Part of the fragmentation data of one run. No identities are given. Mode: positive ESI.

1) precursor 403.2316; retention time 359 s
ions <- data.frame(mz = c(131.0852, 145.0988, 149.0278, 159.1156, 171.1165, 179.0368, 213.0294, 223.1261, 247.1470, 257.1364, 259.1733, 272.2522, 283.2297, 301.2087, 304.2334, 320.2628, 321.2512, 325.1587, 341.1750, 350.1159, 355.2632, 359.1876, 368.2182, 387.2477, 388.2518, 400.2223, 401.2216, 403.2272),
  y = c(23, 34, 24, 37, 22, 29, 22, 24, 23, 24, 24, 22, 26, 22, 24, 68, 33, 22, 23, 24, 42, 42, 22, 321, 100, 29, 23, 1000))

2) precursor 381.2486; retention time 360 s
ions <- data.frame(mz = c(105.0726, 119.0843, 119.8882, 127.0387, 131.0833, 133.0662, 135.0686, 149.1371, 159.1114, 163.1461, 166.0726, 175.1491, 187.1467, 189.1606, 215.1434, 229.0215, 241.0816, 268.0685, 279.0853, 280.2590, 283.2074, 323.1844, 339.2305, 343.2293, 357.1741, 379.2339, 379.2826, 381.2450),
  y = c(166, 157, 95, 92, 231, 99, 150, 94, 113, 125, 95, 97, 316, 101, 129, 110, 92, 97, 94, 193, 148, 94, 184, 102, 104, 180, 150, 1000))

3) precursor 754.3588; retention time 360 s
ions <- data.frame(mz = c(112.8517, 147.1171, 157.0979, 231.0740, 321.1222, 327.1246, 327.1966, 333.1451, 339.2206, 357.1675, 371.7284, 375.1357, 375.1808, 392.1645, 403.2206, 419.1750, 437.1018, 459.2697, 464.1532, 492.2198, 493.2216, 583.3029, 639.9975, 677.4074, 683.3027, 721.4551, 751.4806, 754.3494),
  y = c(66, 56, 59, 59, 122, 65, 58, 60, 59, 96, 62, 68, 108, 155, 73, 72, 56, 62, 58, 114, 87, 63, 67, 127, 56, 56, 137, 1000))

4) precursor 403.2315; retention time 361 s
ions <- data.frame(mz = c(105.0703, 150.0961, 151.0803, 171.1139, 173.1332, 181.0314, 191.1458, 195.0988, 199.1592, 223.1252, 229.0545, 252.0652, 270.8911, 301.2116, 302.2201, 303.1008, 320.2558, 326.2275, 341.1753, 355.2522, 357.1662, 359.1868, 360.1855, 387.2495, 388.2525, 401.2281, 401.2838, 403.2278),
  y = c(28, 32, 33, 29, 33, 28, 34, 29, 30, 35, 29, 29, 29, 31, 40, 43, 40, 31, 41, 34, 40, 35, 31, 269, 86, 149, 61, 1000))

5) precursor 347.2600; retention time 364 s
ions <- data.frame(mz = c(132.0077, 134.0759, 141.1278, 161.1345, 165.1250, 167.1103, 178.1645, 181.1065, 181.1241, 185.1339, 189.0468, 191.1613, 202.1346, 211.1080, 211.1398, 217.1887, 220.9265, 255.1744, 265.1144, 267.2285, 270.3248, 284.2052, 285.2213, 303.1166, 303.2293, 305.2061, 345.2028, 345.2344),
  y = c(60, 61, 63, 66, 66, 52, 63, 77, 55, 109, 62, 60, 66, 58, 67, 60, 55, 53, 53, 61, 57, 61, 62, 58, 72, 52, 1000, 453))

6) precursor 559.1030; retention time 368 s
ions <- data.frame(mz = c(107.0839, 135.0393, 150.0279, 151.1146, 184.9564, 201.0778, 229.0296, 230.0345, 246.0384, 253.9582, 272.1339, 273.1407, 303.0577, 351.0556, 353.0532, 359.2178, 389.7529, 455.0443, 477.3067, 519.4986, 537.0212, 539.2880, 541.3281, 556.3498, 557.0969, 557.2971, 557.3754, 559.0963),
  y = c(65, 81, 60, 64, 69, 64, 144, 60, 58, 65, 66, 58, 58, 240, 197, 169, 69, 61, 109, 70, 60, 91, 67, 84, 915, 111, 104, 1000))

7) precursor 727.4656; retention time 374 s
ions <- data.frame(mz = c(105.0711, 118.9921, 151.0352, 165.1328, 169.1083, 213.1195, 226.9391, 239.0896, 243.1269, 249.1040, 250.1511, 255.1458, 279.0188, 292.2361, 293.1485, 311.1204, 321.1269, 351.1929, 379.0660, 384.1393, 394.1106, 400.2064, 406.3048, 491.1255, 523.3088, 653.0986, 713.4327, 727.4603),
  y = c(78, 72, 72, 71, 76, 69, 68, 72, 78, 69, 75, 76, 73, 81, 79, 71, 69, 71, 76, 78, 78, 68, 81, 68, 73, 78, 71, 1000))

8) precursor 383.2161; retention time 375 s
ions <- data.frame(mz = c(96.0529, 130.0759, 133.0972, 146.9819, 153.0486, 159.1174, 163.1186, 163.1466, 170.1105, 171.1165, 183.1154, 192.9911, 209.2154, 217.0809, 219.0463, 222.1499, 226.0735, 233.1996, 263.2388, 268.1174, 270.1285, 283.0791, 299.1418, 317.1699, 334.6652, 335.2174, 364.3105, 367.2527),
  y = c(586, 549, 951, 598, 561, 622, 634, 549, 756, 1000, 634, 598, 683, 951, 561, 634, 646, 744, 598, 634, 659, 708, 573, 561, 549, 671, 549, 549))

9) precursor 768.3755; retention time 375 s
ions <- data.frame(mz = c(117.0722, 137.0976, 139.0291, 147.1146, 173.0948, 184.1077, 191.0744, 276.1638, 296.1306, 319.0831, 341.1733, 383.2026, 385.1773, 402.9780, 404.2262, 406.1826, 415.1698, 449.2790, 494.1378, 506.2353, 682.7581, 697.2593, 697.3318, 726.3757, 730.6353, 766.5189, 766.8679, 768.3641),
  y = c(82, 88, 91, 82, 82, 76, 80, 77, 107, 96, 114, 177, 85, 80, 103, 219, 80, 86, 77, 127, 89, 80, 77, 85, 77, 96, 93, 1000))

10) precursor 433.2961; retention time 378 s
ions <- data.frame(mz = c(107.0860, 138.0898, 158.9643, 162.0098, 167.0307, 179.1114, 185.9648, 199.0371, 227.0291, 238.1213, 240.1031, 243.1346, 244.1411, 253.0774, 253.1598, 265.1182, 285.0951, 293.0327, 301.1346, 341.2028, 347.1915, 361.0247, 396.1896, 403.2499, 414.2662, 431.1847, 431.2762, 433.2899),
  y = c(50, 46, 47, 50, 50, 50, 57, 50, 49, 50, 60, 46, 46, 61, 74, 46, 51, 49, 47, 54, 62, 51, 55, 54, 47, 53, 176, 1000))

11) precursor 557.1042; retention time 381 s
ions <- data.frame(mz = c(95.0491, 117.0744, 128.1448, 153.0314, 166.0086, 175.1520, 184.9620, 263.1226, 273.1462, 278.8925, 293.0225, 298.1342, 309.2105, 336.0817, 353.0789, 379.0971, 395.0216, 401.2303, 417.0089, 424.8934, 441.2224, 455.6560, 470.3695, 501.7630, 537.1737, 555.0165, 555.3223, 557.0995),
  y = c(80, 67, 57, 57, 60, 61, 58, 57, 87, 53, 57, 53, 70, 55, 59, 73, 57, 58, 57, 53, 53, 58, 63, 67, 54, 57, 110, 1000))

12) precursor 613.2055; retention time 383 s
ions <- data.frame(mz = c(93.0728, 129.0534, 145.1019, 173.1297, 175.0756, 185.1312, 191.0882, 203.1456, 212.1272, 227.0392, 231.1367, 232.1392, 233.1207, 249.1482, 250.1529, 262.1133, 265.1268, 269.1613, 299.0903, 309.1966, 515.3885, 518.7372, 552.2831, 593.1909, 595.1914, 611.1934, 611.3447, 613.1968),
  y = c(52, 59, 61, 54, 54, 126, 61, 61, 52, 65, 1000, 302, 52, 173, 83, 53, 121, 59, 55, 60, 57, 56, 54, 75, 86, 159, 103, 176))

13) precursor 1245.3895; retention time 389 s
ions <- data.frame(mz = c(143.0850, 161.0208, 164.1114, 175.1517, 218.1400, 235.9825, 291.1212, 305.9854, 333.2141, 421.2419, 431.2590, 440.2822, 519.2618, 531.1344, 592.2142, 623.1382, 633.1874, 634.1839, 634.3535, 634.8423, 635.1794, 635.3362, 636.1854, 637.1845, 675.3268, 696.3297, 1197.6198, 1241.4788),
  y = c(93, 101, 101, 95, 115, 89, 111, 129, 86, 105, 81, 97, 109, 99, 93, 89, 835, 479, 161, 113, 1000, 113, 294, 169, 83, 149, 95, 86))

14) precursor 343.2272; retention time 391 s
ions <- data.frame(mz = c(132.0849, 133.0983, 155.0840, 159.1186, 163.0703, 169.1023, 170.9942, 176.0748, 177.0923, 177.1671, 194.0486, 200.1561, 202.1176, 203.1630, 211.0068, 216.1429, 223.1617, 229.1254, 229.1540, 277.1801, 281.1990, 292.1646, 297.0938, 301.1414, 304.1188, 333.1451, 341.1660, 341.2027),
  y = c(243, 173, 162, 316, 176, 151, 169, 239, 151, 158, 169, 291, 154, 191, 202, 188, 154, 243, 162, 173, 279, 173, 173, 176, 154, 158, 158, 1000))

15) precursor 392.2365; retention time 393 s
ions <- data.frame(mz = c(121.0983, 149.0235, 157.0978, 162.0476, 167.1077, 171.0800, 189.0796, 203.1430, 211.0904, 211.2091, 222.1823, 223.1296, 233.1508, 237.0781, 252.1536, 253.1500, 257.2288, 283.0420, 283.2228, 341.2062, 341.3091, 343.2237, 379.3487, 389.2265, 389.2686, 390.2408, 390.6963, 392.2319),
  y = c(56, 167, 54, 68, 65, 69, 66, 56, 64, 64, 69, 52, 72, 56, 57, 61, 75, 56, 80, 55, 60, 54, 55, 98, 83, 68, 54, 1000))

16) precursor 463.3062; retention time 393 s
ions <- data.frame(mz = c(121.0993, 147.1134, 156.0693, 159.0771, 171.1138, 173.0980, 175.1121, 177.0054, 179.0953, 189.1617, 213.9863, 239.0986, 247.1759, 254.0977, 259.2628, 305.1364, 306.1801, 324.2584, 331.0306, 336.0608, 337.0977, 355.1908, 377.2017, 394.2169, 417.1467, 460.2815, 461.0063, 463.3038),
  y = c(95, 81, 106, 91, 83, 93, 85, 83, 100, 87, 83, 91, 93, 91, 85, 85, 106, 83, 89, 85, 85, 89, 89, 91, 89, 96, 89, 1000))

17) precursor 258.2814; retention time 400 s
ions <- data.frame(mz = c(109.0721, 120.9079, 122.1057, 124.1217, 134.9761, 137.8934, 142.0798, 145.0293, 145.1036, 146.0569, 151.0094, 159.0420, 169.0661, 171.0775, 173.9659, 177.1300, 189.1580, 201.0157, 209.1405, 211.1311, 214.1230, 219.0727, 219.1699, 226.1064, 239.7269, 241.1433, 256.2624, 256.3007),
  y = c(360, 288, 314, 320, 327, 405, 346, 418, 353, 281, 268, 346, 281, 281, 288, 353, 340, 275, 353, 288, 294, 307, 288, 333, 405, 294, 1000, 320))

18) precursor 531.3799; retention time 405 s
ions <- data.frame(mz = c(107.0530, 131.0902, 135.1172, 200.1477, 201.8547, 211.1514, 215.0560, 219.1052, 237.1181, 276.2299, 277.2332, 280.1602, 281.1704, 289.1349, 329.2085, 331.0744, 335.6855, 336.2545, 339.2133, 342.2256, 364.1472, 373.2649, 404.2733, 405.2766, 477.7474, 486.2247, 487.2257, 531.3778),
  y = c(84, 109, 109, 90, 90, 100, 94, 92, 107, 531, 163, 117, 90, 92, 103, 111, 115, 86, 88, 86, 86, 109, 942, 370, 88, 90, 90, 1000))

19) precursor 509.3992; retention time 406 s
ions <- data.frame(mz = c(97.1011, 127.0759, 128.0768, 133.0134, 151.0608, 171.0462, 172.1150, 219.1463, 254.2384, 256.2263, 257.2267, 270.3069, 277.0840, 338.3230, 350.6634, 355.1759, 355.3372, 360.0760, 365.3131, 379.2635, 383.3260, 384.3274, 386.1897, 411.1327, 481.3980, 491.3876, 507.3228, 509.3943),
  y = c(95, 283, 147, 91, 104, 91, 93, 95, 108, 353, 124, 95, 93, 138, 91, 106, 134, 90, 256, 102, 801, 140, 93, 90, 117, 115, 118, 1000))

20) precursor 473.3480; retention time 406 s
ions <- data.frame(mz = c(121.0940, 137.1349, 140.9151, 178.1352, 199.1437, 205.1078, 208.0540, 231.1345, 232.1522, 244.1627, 246.0633, 255.1711, 310.0122, 317.1556, 336.1521, 341.2284, 345.0693, 386.0802, 394.8575, 397.0711, 399.2831, 400.3217, 401.1104, 437.3430, 453.2460, 454.2974, 471.2717, 473.3424),
  y = c(91, 89, 100, 98, 89, 104, 128, 120, 87, 111, 98, 96, 107, 96, 122, 94, 89, 102, 87, 135, 96, 124, 94, 94, 115, 98, 137, 1000))

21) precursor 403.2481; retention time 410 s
ions <- data.frame(mz = c(95.0588, 116.0559, 117.0700, 122.1013, 123.0870, 147.0412, 151.0755, 157.0953, 163.1440, 178.0821, 186.9581, 188.1504, 197.0514, 198.0612, 237.1753, 244.1379, 245.0436, 253.0773, 256.1927, 279.1982, 280.2034, 303.2335, 318.1856, 345.2387, 389.2659, 394.1618, 401.2329, 403.2435),
  y = c(73, 75, 67, 83, 95, 214, 78, 67, 69, 66, 89, 101, 64, 64, 66, 70, 75, 67, 66, 75, 86, 144, 102, 125, 115, 66, 159, 1000))

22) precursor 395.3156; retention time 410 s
ions <- data.frame(mz = c(111.0408, 131.0878, 147.0808, 147.1194, 174.9990, 181.1225, 199.1072, 203.0354, 211.1022, 215.0821, 231.9764, 249.1291, 255.1171, 259.2437, 283.1426, 329.2408, 331.1658, 335.2891, 337.1052, 353.0677, 357.0876, 357.1365, 375.1935, 375.3399, 381.2311, 393.2398, 393.2960, 395.3101),
  y = c(86, 97, 97, 102, 84, 93, 93, 110, 86, 86, 86, 93, 101, 97, 86, 95, 93, 129, 108, 182, 89, 86, 88, 93, 91, 160, 119, 1000))

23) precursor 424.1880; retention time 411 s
ions <- data.frame(mz = c(99.0920, 135.0670, 135.1173, 141.0309, 168.0791, 177.1645, 184.1402, 187.1527, 206.1525, 211.2051, 213.9850, 214.9881, 215.9846, 216.9835, 220.0784, 223.1626, 263.2034, 343.2251, 345.2391, 353.1986, 366.1248, 369.9771, 373.7072, 390.3113, 392.1141, 421.2561, 422.3287, 424.1829),
  y = c(98, 365, 91, 95, 108, 102, 96, 111, 98, 165, 1000, 121, 885, 121, 98, 93, 108, 124, 278, 93, 100, 104, 108, 184, 122, 195, 141, 824))

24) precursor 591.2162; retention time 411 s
ions <- data.frame(mz = c(123.0863, 139.1137, 147.1389, 167.1437, 168.0559, 171.1140, 176.1171, 184.9565, 186.9580, 201.0582, 202.1545, 231.1303, 233.1906, 291.1281, 297.1317, 387.2478, 388.2496, 390.2248, 417.2204, 419.0964, 493.2802, 506.2948, 517.3308, 572.2103, 573.2007, 589.0587, 589.2110, 591.2120),
  y = c(65, 76, 81, 70, 71, 65, 63, 119, 93, 65, 65, 94, 65, 63, 79, 1000, 373, 66, 63, 63, 71, 67, 85, 69, 66, 78, 917, 867))

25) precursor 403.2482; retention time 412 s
ions <- data.frame(mz = c(103.0533, 120.0953, 121.0995, 124.1174, 147.0421, 149.0205, 169.1024, 179.0715, 183.0777, 185.0994, 199.1523, 216.1811, 263.1259, 305.2445, 319.1848, 322.2336, 330.2131, 334.0940, 336.6634, 338.1110, 348.0338, 354.1980, 368.1152, 383.1066, 395.6960, 401.2273, 401.7368, 403.2451),
  y = c(77, 71, 74, 78, 189, 96, 72, 86, 75, 87, 68, 71, 71, 137, 90, 102, 72, 72, 77, 80, 96, 75, 93, 69, 83, 117, 69, 1000))

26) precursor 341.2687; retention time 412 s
ions <- data.frame(mz = c(107.9796, 114.0898, 133.0686, 139.0949, 174.0970, 174.1393, 175.0070, 195.1147, 199.1411, 205.0595, 215.1461, 220.1168, 259.1285, 261.2955, 274.8790, 279.1253, 280.2569, 285.1052, 292.1137, 294.0830, 303.0822, 304.0981, 305.2166, 311.0857, 324.3734, 325.2192, 339.0594, 341.2651),
  y = c(89, 57, 73, 98, 78, 59, 61, 62, 65, 68, 73, 70, 85, 65, 71, 54, 87, 57, 57, 65, 62, 54, 73, 73, 57, 61, 57, 1000))

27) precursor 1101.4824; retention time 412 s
ions <- data.frame(mz = c(104.0760, 145.0462, 161.0234, 161.0537, 179.1035, 221.1071, 303.1653, 345.0811, 367.1270, 378.1639, 411.1330, 424.1882, 439.1389, 453.1658, 453.3481, 481.1981, 529.1872, 548.3475, 567.2375, 608.0491, 653.2830, 666.3275, 825.3568, 874.4475, 912.3802, 997.3518, 997.4021, 1101.4677),
  y = c(91, 92, 106, 91, 96, 92, 92, 104, 104, 91, 94, 91, 92, 96, 106, 125, 119, 109, 132, 92, 160, 106, 96, 109, 140, 102, 104, 1000))

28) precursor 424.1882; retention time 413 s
ions <- data.frame(mz = c(105.9932, 108.1016, 121.1007, 135.0690, 139.0738, 149.0545, 186.0870, 196.0861, 203.1121, 211.2036, 213.9854, 215.9839, 220.9344, 263.2163, 266.1627, 296.1959, 323.2239, 330.6834, 338.1037, 343.2224, 345.2413, 347.2805, 361.0966, 390.2931, 403.2939, 406.2007, 421.0625, 421.2501),
  y = c(92, 100, 83, 238, 88, 92, 85, 92, 97, 102, 808, 1000, 126, 85, 86, 97, 85, 98, 114, 157, 145, 93, 98, 121, 92, 95, 95, 167))

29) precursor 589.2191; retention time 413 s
ions <- data.frame(mz = c(133.1030, 135.0710, 143.0970, 145.0725, 149.1250, 191.1460, 193.0492, 197.1912, 217.0832, 229.1993, 231.1346, 241.1064, 243.1378, 257.1174, 295.0941, 315.2096, 325.1158, 387.1514, 387.2502, 388.2550, 403.2100, 431.1971, 481.2591, 544.1473, 555.3218, 572.1709, 587.2451, 589.2132),
  y = c(76, 82, 76, 92, 76, 75, 84, 86, 75, 75, 118, 73, 75, 81, 93, 96, 82, 81, 560, 162, 76, 73, 73, 81, 84, 78, 152, 1000))

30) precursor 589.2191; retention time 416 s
ions <- data.frame(mz = c(163.1110, 184.9612, 205.0660, 208.9368, 211.0745, 261.0703, 263.1291, 286.1310, 300.1685, 303.1930, 305.1680, 350.1868, 358.1491, 363.0478, 387.2507, 388.2541, 389.2577, 397.1248, 433.2162, 463.1206, 505.2641, 569.3717, 586.2629, 587.1105, 587.2288, 587.3412, 587.6273, 589.2141),
  y = c(78, 80, 35, 51, 55, 33, 38, 42, 34, 37, 47, 35, 33, 45, 259, 62, 41, 42, 33, 34, 34, 35, 34, 47, 52, 42, 38, 1000))

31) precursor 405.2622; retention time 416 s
ions <- data.frame(mz = c(129.0701, 135.0849, 137.1257, 139.0363, 157.0157, 171.1140, 175.0649, 187.0710, 188.1089, 211.0994, 215.1815, 220.0312, 234.1153, 237.1641, 242.1024, 248.0436, 250.1008, 304.1606, 309.2036, 322.2317, 325.2342, 345.2179, 355.2061, 372.2928, 377.2009, 390.2327, 403.2473, 405.2583),
  y = c(106, 106, 79, 86, 79, 76, 85, 77, 103, 101, 81, 77, 90, 86, 88, 79, 81, 90, 97, 83, 85, 79, 104, 99, 86, 77, 248, 1000))

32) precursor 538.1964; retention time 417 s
ions <- data.frame(mz = c(107.0469, 131.0903, 143.0923, 159.0791, 173.1349, 213.0732, 213.9921, 221.1219, 288.0093, 292.0832, 296.1515, 337.1786, 362.2018, 417.1352, 424.4589, 447.3512, 450.1674, 489.5086, 498.4840, 498.9943, 507.9879, 518.1619, 519.1681, 519.5128, 535.4365, 536.3340, 536.5700, 538.1902),
  y = c(63, 59, 57, 60, 59, 63, 66, 59, 60, 59, 61, 60, 72, 61, 60, 65, 65, 60, 63, 64, 72, 59, 65, 64, 64, 73, 66, 1000))

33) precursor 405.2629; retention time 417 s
ions <- data.frame(mz = c(135.1150, 143.0042, 149.0959, 161.1372, 177.1699, 183.0396, 187.1474, 205.0425, 208.1346, 257.1303, 259.1511, 261.1927, 289.1753, 294.2367, 310.2089, 311.1700, 313.1743, 321.1450, 322.2408, 326.2221, 334.0893, 334.2724, 345.2550, 346.1097, 366.1287, 377.0078, 403.2398, 405.2603),
  y = c(78, 84, 86, 129, 100, 76, 98, 91, 86, 76, 89, 87, 129, 78, 78, 104, 84, 102, 84, 84, 160, 80, 91, 80, 86, 86, 191, 1000))

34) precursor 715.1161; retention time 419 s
ions <- data.frame(mz = c(113.0591, 124.1684, 165.1252, 167.9863, 186.9623, 213.1255, 225.0634, 263.1228, 271.1371, 273.0641, 273.1519, 300.0962, 363.1986, 377.2551, 445.2574, 553.2579, 615.2303, 624.1973, 633.1848, 634.1845, 635.1841, 636.1885, 637.1870, 712.1261, 713.1122, 713.3406, 713.3835, 715.1096),
  y = c(78, 72, 80, 74, 83, 101, 102, 95, 126, 80, 139, 93, 90, 75, 74, 166, 80, 83, 938, 262, 1000, 405, 148, 104, 285, 81, 92, 830))

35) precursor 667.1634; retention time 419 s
ions <- data.frame(mz = c(146.0618, 148.0480, 158.9644, 178.1009, 209.1465, 229.0806, 229.1215, 240.1121, 251.1500, 270.1310, 271.1279, 272.1385, 273.1448, 305.0847, 305.1403, 337.0833, 339.0818, 351.0532, 353.0524, 354.0564, 362.6602, 369.0687, 418.0217, 570.2555, 663.1351, 664.1401, 665.1566, 665.3949),
  y = c(84, 78, 147, 96, 80, 121, 264, 172, 87, 88, 158, 165, 239, 81, 80, 94, 131, 315, 368, 127, 81, 100, 106, 81, 84, 103, 1000, 91))

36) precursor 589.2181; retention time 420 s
ions <- data.frame(mz = c(133.0960, 145.0461, 173.1306, 184.9565, 186.9587, 239.1726, 279.1517, 287.1623, 302.8949, 310.1069, 311.0083, 330.1958, 333.1658, 342.1951, 353.0563, 357.2343, 363.2173, 378.0360, 385.1337, 387.2494, 388.2528, 394.1974, 489.1999, 507.2654, 559.7393, 587.2152, 587.3258, 589.2113),
  y = c(71, 74, 89, 119, 126, 69, 77, 78, 68, 75, 90, 71, 77, 80, 84, 72, 71, 72, 69, 812, 149, 89, 95, 72, 102, 98, 71, 1000))

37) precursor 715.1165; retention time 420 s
ions <- data.frame(mz = c(72.9457, 137.0976, 141.0852, 147.0784, 151.0339, 161.1016, 163.0906, 175.1201, 179.9940, 231.1395, 239.1080, 287.0304, 289.0908, 326.9302, 328.0611, 367.2220, 377.2354, 416.8747, 553.2483, 555.2543, 622.6663, 633.1846, 634.1799, 635.1826, 636.1821, 712.4249, 713.1101, 713.4479),
  y = c(154, 113, 113, 111, 113, 118, 125, 136, 127, 170, 118, 122, 127, 120, 122, 122, 141, 118, 179, 138, 134, 655, 372, 1000, 320, 159, 274, 127))

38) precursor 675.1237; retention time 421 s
ions <- data.frame(mz = c(111.0262, 121.0994, 122.1123, 131.1289, 143.0869, 147.1146, 149.0925, 155.0864, 183.1185, 185.1350, 209.0542, 214.1288, 216.1458, 231.1360, 232.1395, 241.0537, 273.1494, 311.0659, 312.0772, 313.0635, 345.0459, 361.1717, 363.0681, 461.1780, 671.2911, 671.3986, 672.3868, 673.3177),
  y = c(101, 147, 109, 96, 131, 103, 110, 99, 105, 98, 103, 103, 105, 1000, 105, 96, 123, 245, 96, 287, 162, 107, 114, 99, 127, 120, 173, 129))

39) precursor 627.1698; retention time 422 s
ions <- data.frame(mz = c(105.0717, 125.0635, 147.1122, 151.9377, 157.1021, 159.1223, 161.0536, 165.0910, 172.0784, 175.0718, 183.1181, 189.0892, 191.7902, 207.0533, 222.1527, 231.1362, 232.1399, 233.1069, 233.1367, 263.1136, 263.1837, 297.1520, 353.0530, 364.2913, 624.0682, 625.0612, 625.1556, 625.2618),
  y = c(67, 86, 63, 66, 122, 62, 64, 102, 69, 106, 110, 85, 63, 75, 69, 1000, 170, 85, 68, 184, 77, 64, 116, 66, 76, 160, 68, 85))

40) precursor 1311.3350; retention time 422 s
ions <- data.frame(mz = c(147.1146, 229.1238, 239.1356, 247.1759, 261.0058, 337.0876, 341.2356, 350.9727, 364.1849, 377.0962, 591.2360, 602.2131, 636.2167, 664.1449, 665.1528, 665.2740, 666.1564, 667.1537, 668.1573, 669.1550, 669.2661, 669.3861, 670.1642, 671.1820, 686.7938, 839.2568, 1309.3379, 1311.3395),
  y = c(31, 33, 33, 31, 34, 53, 31, 37, 32, 32, 33, 33, 38, 33, 682, 36, 230, 1000, 289, 271, 35, 43, 66, 43, 32, 34, 64, 60))

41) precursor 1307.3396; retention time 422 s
ions <- data.frame(mz = c(167.1128, 177.0902, 181.0823, 229.1238, 289.1109, 309.0528, 321.2623, 327.1136, 337.0872, 337.1197, 369.1733, 393.3048, 419.0168, 431.1637, 527.2976, 624.1517, 645.3247, 659.3177, 663.3557, 665.1565, 666.1591, 667.1547, 668.1606, 669.1514, 672.1702, 832.3239, 1305.6743, 1307.3208),
  y = c(56, 64, 53, 53, 64, 51, 65, 59, 87, 53, 59, 54, 54, 56, 53, 54, 71, 87, 53, 812, 330, 1000, 322, 155, 53, 54, 60, 67))

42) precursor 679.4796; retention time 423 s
ions <- data.frame(mz = c(123.0818, 144.0531, 159.0821, 269.1219, 284.1212, 297.1726, 309.2418, 310.1699, 310.9029, 314.0655, 335.1895, 341.1621, 346.1500, 350.0673, 357.1685, 366.2349, 420.8738, 475.3111, 508.0231, 511.2562, 535.1365, 561.4260, 622.8101, 627.0538, 649.4669, 665.4333, 676.3509, 679.4723),
  y = c(79, 73, 103, 85, 86, 69, 75, 70, 72, 69, 69, 78, 69, 73, 91, 75, 73, 69, 70, 75, 84, 82, 75, 70, 176, 69, 109, 1000))

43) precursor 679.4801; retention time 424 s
ions <- data.frame(mz = c(150.0694, 157.0007, 167.1078, 189.0961, 199.0876, 211.1051, 213.1333, 231.1013, 233.1054, 236.0956, 242.1643, 247.1385, 257.1141, 277.1503, 297.1624, 347.1617, 347.3101, 369.2041, 383.0207, 394.3042, 410.2173, 422.7710, 583.2068, 649.4677, 650.4653, 675.2870, 677.4457, 679.4719),
  y = c(112, 92, 102, 92, 100, 110, 98, 92, 100, 96, 96, 90, 96, 94, 100, 90, 120, 104, 92, 92, 110, 102, 100, 92, 122, 92, 110, 1000))

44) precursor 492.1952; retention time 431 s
ions <- data.frame(mz = c(123.0862, 126.9534, 149.1297, 152.1168, 157.0878, 161.0813, 174.1102, 191.1403, 201.0777, 207.1329, 229.1689, 238.0842, 271.1170, 319.2358, 320.6525, 322.3332, 338.1436, 343.2163, 345.8168, 393.0877, 419.2182, 425.2581, 439.0592, 450.9947, 457.1905, 474.3786, 489.3517, 490.1896),
  y = c(76, 122, 83, 98, 76, 78, 87, 83, 87, 80, 98, 96, 83, 108, 91, 98, 83, 100, 82, 98, 85, 89, 87, 93, 76, 102, 119, 1000))

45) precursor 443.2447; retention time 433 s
ions <- data.frame(mz = c(93.0458, 141.1254, 147.1149, 152.0702, 164.1394, 167.9939, 175.1517, 179.1247, 223.2070, 245.0997, 249.1468, 250.1517, 254.1105, 303.9869, 308.7032, 319.0475, 348.1784, 364.2040, 383.2426, 393.0151, 395.0196, 408.3772, 428.0989, 437.7260, 440.3661, 441.2613, 441.3000, 443.2402),
  y = c(103, 103, 92, 94, 114, 106, 99, 104, 153, 90, 117, 92, 92, 101, 96, 103, 96, 90, 110, 238, 103, 108, 90, 96, 292, 157, 114, 1000))

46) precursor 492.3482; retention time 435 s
ions <- data.frame(mz = c(130.0781, 157.0155, 162.0806, 197.1351, 198.1003, 198.1283, 220.9353, 224.1862, 227.0799, 234.1425, 250.0785, 285.1385, 296.2025, 299.0865, 349.1668, 373.2338, 391.1725, 391.2000, 392.6815, 394.6874, 413.3307, 436.2850, 437.2930, 438.1216, 451.3095, 464.5261, 481.0643, 492.3431),
  y = c(72, 87, 78, 75, 87, 78, 75, 80, 85, 77, 84, 84, 90, 73, 72, 72, 73, 77, 78, 84, 78, 140, 126, 94, 94, 73, 84, 1000))

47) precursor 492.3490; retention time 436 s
ions <- data.frame(mz = c(131.0844, 163.0574, 163.0981, 187.1116, 187.9558, 201.0043, 201.0635, 201.1171, 214.1053, 214.1286, 215.9818, 253.1215, 263.1546, 268.9553, 313.1702, 337.2328, 340.2107, 351.2075, 351.6962, 365.1425, 391.1487, 407.2562, 436.2785, 437.2783, 439.2885, 465.1136, 474.7253, 490.2995),
  y = c(477, 430, 477, 505, 505, 411, 421, 439, 411, 477, 411, 411, 486, 467, 579, 430, 449, 439, 467, 439, 430, 411, 1000, 664, 598, 561, 430, 495))

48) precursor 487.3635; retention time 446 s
ions <- data.frame(mz = c(135.1125, 158.1046, 169.0090, 194.0872, 202.0750, 233.1051, 234.1272, 241.1184, 288.9178, 307.1559, 320.1359, 326.2502, 331.2224, 337.1671, 352.1890, 359.0531, 393.1704, 400.3214, 401.1700, 416.2691, 423.4870, 453.1864, 455.2605, 455.3921, 473.3648, 485.3294, 485.7854, 487.3589),
  y = c(97, 89, 83, 109, 89, 83, 83, 113, 83, 97, 89, 93, 97, 89, 83, 128, 83, 103, 87, 85, 85, 83, 109, 138, 103, 87, 97, 1000))

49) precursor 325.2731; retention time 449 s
ions <- data.frame(mz = c(105.0721, 107.0901, 115.1102, 133.0938, 171.1165, 183.1180, 205.0594, 209.1520, 210.1433, 211.1774, 231.0891, 249.1762, 254.1930, 263.0870, 278.1318, 282.2659, 286.1409, 286.3101, 287.1518, 288.1475, 288.8844, 303.2899, 306.2221, 307.2581, 308.2942, 312.7339, 323.2397, 325.2689),
  y = c(54, 52, 49, 57, 58, 57, 64, 56, 50, 63, 48, 53, 48, 64, 58, 53, 53, 148, 57, 57, 65, 57, 49, 70, 49, 70, 85, 1000))

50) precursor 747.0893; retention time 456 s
ions <- data.frame(mz = c(133.0249, 166.0393, 206.0295, 257.1124, 271.1272, 272.0421, 272.1349, 273.1458, 274.1525, 289.1415, 337.0895, 351.0552, 352.0586, 373.1994, 387.0272, 416.0178, 417.0154, 612.1731, 665.1594, 666.1621, 667.1626, 745.0793, 745.2251, 745.2950, 745.3340, 745.4480, 745.4970, 747.0815),
  y = c(74, 62, 63, 61, 176, 54, 133, 152, 87, 54, 397, 98, 75, 58, 71, 69, 76, 54, 264, 89, 69, 637, 71, 56, 60, 79, 103, 1000))

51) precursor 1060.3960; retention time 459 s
ions <- data.frame(mz = c(185.1325, 210.0971, 221.1129, 229.0576, 239.9858, 253.1280, 257.1045, 331.1322, 354.0630, 393.1787, 426.1987, 502.0259, 647.3640, 665.2795, 693.3552, 696.3979, 725.4000, 729.3019, 740.2908, 744.5583, 867.8389, 911.2545, 929.4998, 998.3698, 1033.3600, 1057.5831, 1058.5242, 1060.3866),
  y = c(61, 52, 61, 60, 52, 60, 58, 55, 58, 55, 63, 54, 60, 56, 73, 59, 54, 60, 58, 54, 55, 55, 55, 61, 58, 56, 87, 1000))

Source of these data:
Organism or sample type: Cyanobacteria
Acquired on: maXis
Preparation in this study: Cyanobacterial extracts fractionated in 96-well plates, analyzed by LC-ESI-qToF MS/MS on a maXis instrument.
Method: LC-ESI-qToF MS/MS, maXis
Project: Cyanobacteria
